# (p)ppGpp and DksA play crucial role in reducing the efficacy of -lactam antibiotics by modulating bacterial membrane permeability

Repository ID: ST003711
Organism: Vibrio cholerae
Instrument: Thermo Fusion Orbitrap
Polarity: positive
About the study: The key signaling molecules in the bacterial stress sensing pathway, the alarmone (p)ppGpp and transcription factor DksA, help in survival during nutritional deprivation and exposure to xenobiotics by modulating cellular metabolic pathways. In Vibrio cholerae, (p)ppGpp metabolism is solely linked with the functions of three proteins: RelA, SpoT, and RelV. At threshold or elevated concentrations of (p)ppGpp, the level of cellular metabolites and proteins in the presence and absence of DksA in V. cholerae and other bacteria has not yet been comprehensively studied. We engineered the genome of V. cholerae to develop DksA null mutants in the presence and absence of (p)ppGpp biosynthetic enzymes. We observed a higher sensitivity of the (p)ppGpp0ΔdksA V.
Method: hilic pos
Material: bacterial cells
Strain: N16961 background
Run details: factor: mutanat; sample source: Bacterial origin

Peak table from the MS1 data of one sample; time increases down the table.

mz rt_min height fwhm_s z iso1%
550.0703 3.88 9.2e3 14 - -
257.9427 3.88 9.1e3 19 - -
490.9246 3.88 8.8e3 16 - -
207.0798 3.88 8.5e3 14 - -
399.8310 3.88 8.0e3 21 - -
306.1169 3.88 7.8e3 16 - -
635.6054 3.88 7.0e3 18 - -
559.6756 3.88 6.5e3 18 - -
131.0816 3.88 6.4e3 25 - -
263.9452 3.88 6.3e3 14 - -
375.8337 3.88 6.0e3 14 - -
619.6317 3.88 5.7e3 16 - -
565.6676 3.88 5.5e3 12 - -
414.9948 3.88 5.2e3 11 - -
588.6922 3.88 4.9e3 18 - -
192.1747 3.88 4.5e3 28 - -
269.2112 3.88 4.5e3 21 - -
291.2166 3.90 3.8e4 285 - -
155.0676 3.90 2.3e4 21 - -
397.8337 3.90 2.2e4 19 - -
411.8104 3.90 2.0e4 21 - -
184.0465 3.90 1.5e4 19 - -
488.9272 3.90 1.2e4 16 - -
446.2610 3.90 9.8e3 12 - -
334.1121 3.90 7.6e3 16 - -
472.9534 3.90 7.2e3 16 - -
485.7431 3.90 5.6e3 19 - -
438.8294 3.90 5.0e3 18 - -
263.1000 3.90 4.9e3 16 - -
241.9478 3.90 4.5e3 16 - -
268.1040 3.93 1.6e4 28 - -
487.7403 3.93 9.0e3 25 - -
337.3143 3.93 8.4e3 202 - -
109.0761 3.93 8.2e3 160 - -
197.1146 3.93 8.0e3 19 - -
306.2640 3.93 7.5e3 67 - -
219.1340 3.93 6.6e3 11 - -
440.8269 3.93 6.2e3 18 - -
140.0568 3.93 5.8e3 19 - -
855.5788 3.93 4.9e3 34 - -
364.8969 3.93 4.5e3 16 - -
610.1844 3.96 1.1e4 216 1 58
692.5237 3.96 5.8e3 27 - -
435.6452 3.96 5.8e3 53 - -
447.2421 3.96 4.7e3 27 - -
243.1829 3.99 4.1e4 11 2 28
485.3588 3.99 1.4e4 11 - -
413.2171 3.99 7.5e3 161 - -
282.2793 3.99 6.9e3 199 - -
532.4396 3.99 4.9e3 43 - -
510.3274 3.99 4.8e3 9 - -
819.3633 3.99 4.6e3 30 - -
139.9147 4.02 2.3e4 92 - -
294.2905 4.02 1.6e4 14 - -
260.1606 4.02 1.4e4 34 - -
448.2543 4.02 8.4e3 152 - -
502.2437 4.02 7.2e3 175 - -
300.1377 4.02 5.6e3 11 - -
389.0951 4.02 5.2e3 69 - -
146.0812 4.02 5.2e3 53 - -
600.4725 4.02 5.1e3 16 - -
139.0696 4.02 4.9e3 12 - -
857.5757 4.05 9.3e3 83 - -
365.7073 4.05 7.7e3 67 - -
889.4522 4.05 7.1e3 28 - -
423.6658 4.05 6.1e3 58 - -
115.0754 4.05 5.8e3 30 - -
306.3004 4.05 4.9e3 55 - -
88.0758 4.08 3.0e4 337 - -
246.7840 4.08 2.5e4 97 - -
264.7554 4.08 2.4e4 103 - -
564.3380 4.08 9.1e3 108 - -
818.3594 4.08 8.9e3 167 - -
826.6636 4.08 8.0e3 41 - -
376.6782 4.08 6.8e3 58 - -
759.2224 4.08 6.8e3 136 - -
869.4837 4.08 6.8e3 32 - -
890.4126 4.08 6.3e3 27 - -
899.4339 4.08 5.9e3 19 - -
764.3490 4.08 5.7e3 81 - -
911.3422 4.08 5.3e3 23 - -
920.3634 4.08 5.2e3 32 - -
694.3744 4.08 5.0e3 11 - -
305.2687 4.11 2.0e4 296 - -
121.0397 4.11 1.8e4 11 - -
836.6462 4.11 1.3e4 43 - -
312.7510 4.11 1.0e4 11 - -
480.2805 4.11 9.4e3 103 - -
884.4966 4.11 8.0e3 64 - -
910.3811 4.11 7.8e3 41 - -
297.1212 4.11 7.8e3 11 - -
436.2543 4.11 7.4e3 154 - -
813.7197 4.11 7.2e3 78 - -
868.5225 4.11 7.1e3 73 - -
931.3106 4.11 5.0e3 18 - -
268.8314 4.11 4.7e3 48 - -
912.3783 4.11 4.7e3 14 - -
864.6995 4.11 4.7e3 27 - -
925.3189 4.11 4.5e3 23 - -
336.6906 4.14 5.0e4 128 - -
334.6934 4.14 3.2e4 99 - -
213.8472 4.14 1.6e4 122 - -
859.5729 4.14 1.5e4 39 - -
136.0216 4.14 1.3e4 287 - -
282.0487 4.14 1.3e4 19 - -
845.5959 4.14 1.1e4 44 - -
883.4607 4.14 8.0e3 32 - -
328.8994 4.14 7.3e3 41 - -
456.6026 4.14 6.4e3 92 - -
848.5542 4.14 6.2e3 30 - -
892.4102 4.14 6.0e3 32 - -
850.5512 4.14 5.7e3 34 - -
262.1802 4.14 5.5e3 34 - -
226.1591 4.14 4.7e3 32 - -
969.1756 4.14 4.4e3 12 - -
319.2843 4.17 4.0e4 284 - -
338.6880 4.17 3.3e4 101 - -
96.9219 4.17 2.1e4 169 - -
817.7139 4.17 1.7e4 83 - -
663.4538 4.17 1.5e4 159 - -
861.5701 4.17 1.5e4 34 - -
259.1653 4.17 1.4e4 19 - -
843.5988 4.17 1.3e4 30 - -
822.6696 4.17 1.2e4 46 - -
361.7124 4.17 1.2e4 92 - -
885.4574 4.17 1.2e4 28 - -
882.4994 4.17 1.2e4 43 - -
863.5673 4.17 1.2e4 32 - -
866.5256 4.17 1.0e4 44 - -
862.5312 4.17 1.0e4 34 - -
421.6683 4.17 1.0e4 58 - -
203.0855 4.17 9.7e3 74 - -
908.3842 4.17 8.0e3 43 - -
823.7058 4.17 6.5e3 44 - -
929.3134 4.17 6.4e3 39 - -
578.3174 4.17 6.4e3 50 - -
876.5076 4.17 6.3e3 27 - -
808.6926 4.17 6.2e3 16 - -
904.3899 4.17 6.2e3 28 - -
778.8135 4.17 6.0e3 58 - -
189.8900 4.17 5.7e3 37 - -
927.3165 4.17 5.7e3 39 - -
926.3550 4.17 5.5e3 25 - -
870.5191 4.17 5.5e3 16 - -
218.1540 4.17 5.2e3 41 - -
136.1050 4.17 5.0e3 85 - -
945.2872 4.17 4.7e3 18 - -
144.1384 4.17 4.5e3 21 - -
886.4935 4.17 4.5e3 16 - -
262.7580 4.20 4.6e4 129 - -
260.7609 4.20 4.5e4 128 - -
121.0860 4.20 4.3e4 175 - -
114.8939 4.20 4.0e4 169 - -
308.2432 4.20 2.8e4 289 - -
83.0605 4.20 1.4e4 188 - -
398.6441 4.20 1.2e4 51 - -
842.6380 4.20 1.1e4 35 - -
803.7372 4.20 1.1e4 44 - -
824.6666 4.20 1.1e4 41 - -
880.5021 4.20 1.0e4 48 - -
81.0530 4.20 9.2e3 301 - -
847.5930 4.20 8.6e3 78 - -
276.2535 4.20 8.4e3 64 - -
878.5051 4.20 8.0e3 43 - -
903.4286 4.20 7.6e3 73 - -
922.3605 4.20 7.1e3 23 - -
805.7342 4.20 7.1e3 44 - -
273.8031 4.20 6.4e3 85 - -
867.4862 4.20 5.5e3 18 - -
471.3179 4.20 5.4e3 11 - -
834.6493 4.20 5.2e3 41 - -
188.1281 4.20 4.9e3 14 - -
860.5340 4.20 4.8e3 32 - -
250.2013 4.23 4.1e4 340 - -
244.0928 4.23 3.0e4 19 - -
186.8283 4.23 2.7e4 126 - -
536.1655 4.23 2.1e4 103 - -
796.7847 4.23 1.9e4 46 - -
838.6436 4.23 1.6e4 41 - -
775.8553 4.23 1.5e4 43 - -
79.9898 4.23 9.8e3 53 - -
887.4552 4.23 9.7e3 35 - -
780.8108 4.23 8.9e3 30 - -
901.4317 4.23 8.7e3 48 - -
782.8076 4.23 6.6e3 76 - -
450.6108 4.23 6.3e3 50 - -
802.7762 4.23 6.0e3 34 - -
306.7399 4.23 5.9e3 28 - -
238.9929 4.23 5.9e3 14 - -
474.5740 4.23 5.7e3 46 - -
829.6221 4.23 5.2e3 34 - -
849.5905 4.23 4.9e3 32 - -
222.7960 4.23 4.8e3 28 - -
434.3127 4.26 5.7e4 7 - -
484.2542 4.26 4.9e4 172 - -
304.2999 4.26 4.7e4 7 - -
738.5280 4.26 4.4e4 7 1 46
332.3312 4.26 3.5e4 7 - -
414.2154 4.26 3.3e4 7 - -
680.4802 4.26 2.7e4 174 1 50
